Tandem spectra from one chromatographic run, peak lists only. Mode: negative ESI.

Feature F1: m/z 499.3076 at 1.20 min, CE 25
498.930 8
499.132 6
499.305 999

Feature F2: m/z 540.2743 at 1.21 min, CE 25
109.065 159
140.011 115
144.903 135
153.091 154
189.164 113
196.038 213
214.049 235
228.189 133
255.233 372
281.229 274
301.215 220
306.881 129
325.219 209
343.227 999
480.309 264
532.069 118
533.141 109
540.275 749

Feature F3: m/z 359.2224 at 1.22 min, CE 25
89.023 919
124.007 999
137.034 665
161.999 549
187.149 803

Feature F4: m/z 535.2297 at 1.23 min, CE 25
89.023 328
112.985 161
115.919 999
116.920 400
134.036 143
158.975 615
159.976 284
213.049 151
489.316 381
495.313 150

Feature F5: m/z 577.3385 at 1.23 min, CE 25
89.023 999
205.150 33
249.217 31
295.094 32
301.215 64
407.284 51
476.096 30
491.239 35
493.246 65

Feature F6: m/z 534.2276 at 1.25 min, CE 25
100.932 118
112.985 55
115.920 999
140.045 47
144.892 48
158.975 688
229.935 69
249.186 149
267.839 46
337.238 100
366.902 49
426.308 105
450.331 53
474.261 77
488.309 530
503.915 49

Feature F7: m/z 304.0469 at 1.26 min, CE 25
79.938 283
99.924 213
108.941 999
115.920 111
141.935 149
148.021 245
215.973 253
268.026 619
304.045 787

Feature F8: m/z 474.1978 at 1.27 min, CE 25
89.023 195
111.080 999
155.107 329
168.065 996
197.226 145
198.077 652
227.086 537
244.876 153
249.186 492
281.227 148
284.991 175
301.214 341
304.953 191

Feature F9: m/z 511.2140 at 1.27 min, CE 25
115.920 10
118.082 9
124.006 12
144.893 9
158.974 13
191.994 9
226.190 9
301.226 14
465.317 14
511.214 999

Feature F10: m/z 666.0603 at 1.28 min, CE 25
166.510 11
636.064 5
666.060 999

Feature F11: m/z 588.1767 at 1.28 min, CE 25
100.932 95
115.920 999
158.974 916
181.030 107
242.244 102
301.204 161
301.238 199

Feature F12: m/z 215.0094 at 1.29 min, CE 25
214.960 6
215.009 999
215.049 7
215.057 7
215.127 12

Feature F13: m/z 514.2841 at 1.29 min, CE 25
128.567 10
514.284 999

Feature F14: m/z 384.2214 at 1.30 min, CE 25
85.112 6
96.054 9
115.071 6
119.891 6
133.070 6
139.064 5
154.805 6
215.124 7
301.234 8
313.317 6
384.222 999

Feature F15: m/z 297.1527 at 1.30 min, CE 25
107.049 20
119.049 19
128.959 57
163.060 22
165.055 33
189.055 24
192.061 17
213.149 30
253.122 73
253.218 17
254.059 16
297.153 999

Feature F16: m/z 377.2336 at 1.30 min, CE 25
77.074 116
121.101 122
220.145 129
221.153 728
227.770 285
236.106 999
293.176 867
301.226 291
308.126 245
370.910 135
377.229 569

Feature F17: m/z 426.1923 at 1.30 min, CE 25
104.039 32
106.019 38
139.944 33
201.113 46
248.096 41
408.282 63
426.191 999

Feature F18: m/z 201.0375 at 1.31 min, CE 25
89.023 999
115.020 54
131.082 50
139.112 65
156.077 151
183.103 39
201.038 94

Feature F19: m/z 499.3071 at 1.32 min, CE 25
499.133 8
499.306 999

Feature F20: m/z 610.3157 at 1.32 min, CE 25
121.877 46
141.120 41
227.180 81
242.079 108
258.238 51
281.227 850
301.218 78
325.217 800
550.294 999
556.200 57

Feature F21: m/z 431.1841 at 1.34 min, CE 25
89.024 510
170.044 320
207.906 419
227.836 999
301.233 439

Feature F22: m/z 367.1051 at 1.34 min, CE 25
113.024 71
148.062 39
157.031 54
187.042 91
190.879 32
205.053 42
247.064 59
277.075 75
301.212 72
307.084 116
367.106 999

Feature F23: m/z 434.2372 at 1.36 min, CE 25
79.956 6
124.006 10
301.219 6
434.237 999

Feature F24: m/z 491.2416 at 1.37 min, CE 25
88.879 40
89.023 47
112.986 40
115.919 47
130.850 42
158.975 59
301.222 99
407.279 999
491.243 604

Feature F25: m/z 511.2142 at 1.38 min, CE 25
115.919 25
116.846 15
148.142 19
158.974 21
227.009 31
227.033 25
301.217 30
511.214 999

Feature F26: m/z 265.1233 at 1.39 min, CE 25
96.959 44
112.985 23
124.007 16
221.154 7
247.112 16
265.123 999

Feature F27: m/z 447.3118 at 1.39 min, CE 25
96.029 15
110.933 23
122.999 17
168.042 23
225.009 20
301.222 26
363.252 20
411.411 20
447.312 999

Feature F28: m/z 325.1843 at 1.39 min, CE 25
123.855 6
197.932 5
226.758 17
238.171 13
263.201 6
301.207 9
325.184 999

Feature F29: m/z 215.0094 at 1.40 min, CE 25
214.960 8
215.009 999
215.048 6
215.057 6
215.127 9
215.164 10

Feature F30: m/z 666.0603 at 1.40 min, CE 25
636.057 7
666.060 999

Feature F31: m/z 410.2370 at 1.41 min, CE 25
410.111 7
410.237 999

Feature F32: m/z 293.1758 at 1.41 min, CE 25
220.147 186
221.154 751
236.105 999
275.201 92
293.178 627

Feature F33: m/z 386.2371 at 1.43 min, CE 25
386.118 5
386.237 999
386.354 6

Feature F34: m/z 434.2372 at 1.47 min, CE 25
79.956 6
124.006 16
301.211 8
434.237 999

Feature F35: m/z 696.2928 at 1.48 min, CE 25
128.959 999
129.019 33
242.081 44
283.242 171
301.207 38
327.233 609
552.309 662

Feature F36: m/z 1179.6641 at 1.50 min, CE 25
242.080 50
283.243 202
327.233 697
552.310 999
612.332 47

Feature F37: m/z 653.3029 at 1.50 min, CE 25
78.958 43
99.098 13
234.198 13
285.126 43
301.234 28
447.135 25
653.302 999

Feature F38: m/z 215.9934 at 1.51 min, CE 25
115.020 22
144.009 20
148.043 6
172.041 6
215.993 999

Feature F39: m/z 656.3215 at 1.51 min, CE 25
89.023 332
112.985 250
122.000 34
152.995 213
196.038 160
214.048 65
229.197 43
268.059 229
283.243 327
327.233 999
524.278 639
552.310 38
566.288 51
596.305 39
656.321 791

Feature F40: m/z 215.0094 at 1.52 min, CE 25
214.961 6
214.971 5
215.009 999
215.048 7
215.057 7
215.128 7
215.165 18

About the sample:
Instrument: Thermo Q Exactive Plus Orbitrap
Sample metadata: run type: pooled QC; method: negative mode, reversed phase C18; chromatography: Reversed phase; ACQUITY UPLC CSH C18 (100 x 2.1mm,1.7um); material: Liver
Project: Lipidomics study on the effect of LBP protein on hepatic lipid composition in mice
